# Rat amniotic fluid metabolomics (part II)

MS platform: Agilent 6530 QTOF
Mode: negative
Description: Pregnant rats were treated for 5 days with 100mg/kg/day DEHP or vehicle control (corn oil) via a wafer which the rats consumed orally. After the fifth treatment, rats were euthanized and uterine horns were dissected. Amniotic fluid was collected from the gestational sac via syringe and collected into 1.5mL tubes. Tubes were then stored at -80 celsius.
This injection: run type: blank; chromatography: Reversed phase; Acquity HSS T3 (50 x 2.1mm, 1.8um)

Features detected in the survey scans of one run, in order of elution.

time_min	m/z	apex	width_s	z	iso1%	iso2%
29.20	685.611	2.3e3	8	-	-	-
29.21	369.239	1.5e3	109	-	-	-
29.22	694.636	2.7e3	9	1	46	-
29.23	780.582	7.8e3	8	1	60	23
29.23	684.607	4.5e3	9	-	-	-
29.24	686.607	2.1e3	8	-	-	-
29.26	248.964	1.4e3	39	-	-	-
29.30	232.914	1.5e3	23	-	-	-
29.40	102.939	4.1e3	13	-	-	-
29.50	260.900	1.4e3	9	-	-	-
29.60	102.938	4.3e3	14	-	-	-
29.60	138.893	1.5e3	8	-	-	-
29.61	232.914	1.4e3	6	-	-	-
29.71	102.933	3.8e3	4	-	-	-
29.84	102.938	3.8e3	7	-	-	-
29.85	201.887	2.7e3	8	-	-	-
29.92	102.933	4.0e3	6	-	-	-
